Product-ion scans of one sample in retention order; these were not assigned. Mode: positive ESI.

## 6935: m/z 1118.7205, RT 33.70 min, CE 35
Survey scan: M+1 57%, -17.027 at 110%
strong (>30%): 1100.313 956.672 971.342 610.316 916.331 677.284
medium (5-30%): 439.453 485.450 1101.316 779.813

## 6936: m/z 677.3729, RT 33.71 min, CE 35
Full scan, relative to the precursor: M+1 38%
strong (>30%): 515.412 535.188 659.382 301.254 641.356 596.389 615.603 660.221 255.188 549.876 505.294 489.305 429.460 339.861
medium (5-30%): 547.114 631.618 245.155 638.319 463.227 530.362

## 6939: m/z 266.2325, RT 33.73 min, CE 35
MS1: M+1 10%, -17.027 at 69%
strong (>30%): 249.048 238.068 202.006
medium (5-30%): 166.020
weak (<5%): 174.203 138.179 167.023

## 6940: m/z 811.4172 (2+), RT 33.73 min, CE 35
strong (>30%): 736.778 680.222 737.478
medium (5-30%): 1165.508 680.932 788.266 666.209 722.740 793.634 1164.493 1066.452 1166.555 1222.548 666.981 788.945
weak (<5%): 995.467 1221.638 1065.411 727.770 802.227 723.498 1223.527 681.930 308.216 994.519 794.340 538.322 1359.491

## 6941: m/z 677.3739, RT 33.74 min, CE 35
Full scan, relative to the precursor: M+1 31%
strong (>30%): 626.314 606.314 564.498
medium (5-30%): 453.421 631.897 386.220 397.346 217.257 662.288 641.688 435.002 547.510
weak (<5%): 471.247

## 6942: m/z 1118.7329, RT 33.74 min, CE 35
strong (>30%): 794.273 967.343 776.453 779.991 461.267 430.457 938.384
medium (5-30%): 800.710 762.049 716.632 1060.423 1100.350 682.285

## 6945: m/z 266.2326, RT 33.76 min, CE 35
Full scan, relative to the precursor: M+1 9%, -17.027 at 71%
strong (>30%): 249.021 238.035 202.040
medium (5-30%): 166.034
weak (<5%): 167.142 173.972 257.731 195.092

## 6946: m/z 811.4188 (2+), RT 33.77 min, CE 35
strong (>30%): 736.762 680.191 737.484
medium (5-30%): 788.540 1165.442 680.897 666.129 794.010 722.874 1164.496 1222.526 728.018 1066.411 1166.516 723.505
weak (<5%): 666.953 994.521 1221.573 793.282 801.972 995.531 1065.369 1067.442 308.196 456.224 1223.587

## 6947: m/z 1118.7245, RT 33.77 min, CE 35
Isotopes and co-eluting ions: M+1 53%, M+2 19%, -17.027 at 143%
strong (>30%): 450.440 774.097 1059.324 576.265 794.160 956.236 757.989 1046.903
medium (5-30%): 920.463 818.422 798.337

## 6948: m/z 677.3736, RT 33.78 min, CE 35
strong (>30%): 639.924 291.124 641.181 385.249 454.174 383.023 436.134 485.061 646.649 465.481 643.284 578.979 577.705 627.465 482.313 401.106 398.277
medium (5-30%): 659.814 259.089 649.166 645.305

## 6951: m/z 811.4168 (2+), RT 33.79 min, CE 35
strong (>30%): 736.762 680.277 737.441
medium (5-30%): 788.488 723.009 1165.499 680.948 666.535 793.703 1066.431 1164.451 1222.534 1166.556 728.112 665.782
weak (<5%): 1065.404 1221.720 995.437 780.215 994.444 801.856 308.236 794.554 671.553

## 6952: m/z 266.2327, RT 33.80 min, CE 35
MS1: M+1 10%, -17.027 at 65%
strong (>30%): 237.976 249.159 201.988
medium (5-30%): 166.024 167.150 174.000
weak (<5%): 223.065 195.051 231.127 138.048

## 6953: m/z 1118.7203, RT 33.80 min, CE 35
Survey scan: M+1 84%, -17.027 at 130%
strong (>30%): 904.728 956.341 697.286
medium (5-30%): 1042.511 623.223 1045.993 765.608 688.581 907.955 1091.006 1013.821 1027.161

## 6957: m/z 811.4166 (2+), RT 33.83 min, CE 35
strong (>30%): 736.787 680.238 737.538
medium (5-30%): 680.969 1165.557 788.300 722.780 666.468 1222.558 789.063 1164.635 1066.507 793.338 1166.537 794.146 723.453
weak (<5%): 802.136 1221.660 1223.494 995.533 1065.410 308.190 728.400 727.770 456.222 994.541 1067.536 996.445

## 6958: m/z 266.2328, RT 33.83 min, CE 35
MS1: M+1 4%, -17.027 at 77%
strong (>30%): 238.036 202.083 249.139
medium (5-30%): 166.059 167.205 174.043
weak (<5%): 138.157 195.057 238.973 203.030 222.880

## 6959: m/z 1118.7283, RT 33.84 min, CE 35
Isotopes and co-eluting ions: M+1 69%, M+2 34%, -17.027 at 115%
strong (>30%): 956.205 776.313 649.556 936.438 673.488 502.246 1055.297 989.673 664.632 1101.077 774.476 486.212 920.674 488.186
medium (5-30%): 1021.694

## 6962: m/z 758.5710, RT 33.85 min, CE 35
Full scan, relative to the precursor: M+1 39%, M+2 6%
strong (>30%): 496.354 502.222 478.354 676.801
medium (5-30%): 425.441 575.215 657.433 681.349 389.242 658.260 378.844 740.531 283.174 464.182 684.363
weak (<5%): 219.141 479.287 670.014

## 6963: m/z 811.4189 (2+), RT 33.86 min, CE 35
strong (>30%): 736.911 680.243
medium (5-30%): 788.330 681.002 1165.529 666.161 722.875 793.710 1164.493 789.070 1222.568 728.068 737.856
weak (<5%): 1066.553 802.186 1166.582 1065.409 666.928 1221.599 723.535 1223.534 995.431 794.389 308.140

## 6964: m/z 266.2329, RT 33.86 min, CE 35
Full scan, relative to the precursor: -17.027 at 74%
strong (>30%): 238.015 249.118 202.033
medium (5-30%): 166.127 174.057
weak (<5%): 138.018 167.109 223.009 238.988 251.017

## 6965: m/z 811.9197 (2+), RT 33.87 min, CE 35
strong (>30%): 737.601 680.600
medium (5-30%): 736.643 788.953 1166.510 666.729 794.048 723.342 681.428 1165.534 665.919 1067.397 1066.491 723.968
weak (<5%): 1164.470 1223.517 728.614 995.437 667.692 1222.596 802.752 722.517 1167.543 308.316 794.925 727.674

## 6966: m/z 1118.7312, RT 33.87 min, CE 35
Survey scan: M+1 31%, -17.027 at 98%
strong (>30%): 835.445 793.038 895.625 705.669 956.032 989.456 740.471
medium (5-30%): 938.136 735.382 795.105 911.692

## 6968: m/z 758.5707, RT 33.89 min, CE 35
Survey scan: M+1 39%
strong (>30%): 502.280 496.460 575.612
medium (5-30%): 523.550 577.852 301.244 422.106 722.640 601.825 610.151 739.906 660.621 546.639
weak (<5%): 478.211 281.228 480.278 434.259 740.658 264.980

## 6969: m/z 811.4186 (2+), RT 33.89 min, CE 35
strong (>30%): 736.780 680.226 788.583 737.529
medium (5-30%): 1165.523 681.035 666.598 722.817 793.636 1066.434 1164.574 1222.521 727.818 1221.795 1065.585 1166.528
weak (<5%): 801.936 665.777 1223.440 723.749 308.317 1067.447 728.553 994.458 995.440 794.425 538.354 456.286

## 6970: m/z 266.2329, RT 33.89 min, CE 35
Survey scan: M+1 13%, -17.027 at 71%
strong (>30%): 237.981 249.155 202.086
medium (5-30%): 166.039 174.031 167.069
weak (<5%): 223.023 195.093 219.973 221.807 202.989

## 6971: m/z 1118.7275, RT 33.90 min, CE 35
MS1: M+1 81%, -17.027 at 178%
strong (>30%): 795.696 446.114 453.264 956.481
medium (5-30%): 817.480 735.550 868.240 1025.077 889.405 1084.722 1044.597

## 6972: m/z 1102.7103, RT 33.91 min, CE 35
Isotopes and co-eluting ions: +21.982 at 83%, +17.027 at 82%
strong (>30%): 666.292 665.259 1084.484
medium (5-30%): 648.238 486.203 647.326 485.239 1044.362 608.297 891.801 893.471 536.325 989.226 339.306 892.736 971.381 1074.762 633.341
weak (<5%): 745.546 607.274 1043.722 835.272 515.303 876.387 746.379 372.073 632.601 357.413 1074.139 486.985 598.253 620.286 388.431 874.606 514.219 505.473

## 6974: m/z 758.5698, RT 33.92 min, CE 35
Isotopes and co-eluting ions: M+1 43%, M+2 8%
strong (>30%): 502.273 496.233 478.205
medium (5-30%): 575.519 265.159 327.169 399.121 722.148 592.157 446.011 595.853 573.366 381.301

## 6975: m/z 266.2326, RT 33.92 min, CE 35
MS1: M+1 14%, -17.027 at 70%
strong (>30%): 249.161 237.928 202.039
medium (5-30%): 166.097 174.077 166.942
weak (<5%): 257.839 221.227 223.137 230.131 202.994 195.098

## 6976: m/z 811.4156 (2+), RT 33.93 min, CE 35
strong (>30%): 737.022 680.235
medium (5-30%): 788.521 1165.548 666.265 680.984 736.316 794.118 722.813 1066.375 1164.552 1222.505 728.159 1166.449
weak (<5%): 666.995 793.212 995.501 802.252 723.544 1221.535 1065.287 994.453 1067.455

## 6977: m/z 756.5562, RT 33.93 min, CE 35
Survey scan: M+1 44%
strong (>30%): 500.085 712.698 688.343 594.099 496.234 738.101 438.243
medium (5-30%): 237.195 636.358 679.105 493.400 740.680 724.842 401.138 406.376 503.290 391.061 518.247 656.350 576.482 643.654 741.441
weak (<5%): 573.227 478.203

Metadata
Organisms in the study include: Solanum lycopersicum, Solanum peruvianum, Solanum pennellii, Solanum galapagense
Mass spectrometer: LTQ-FT (Thermo Fisher Scientific)
Run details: tissue: fruit; organism: Solanum pimpinellifolium; cultivar: LA1589
Data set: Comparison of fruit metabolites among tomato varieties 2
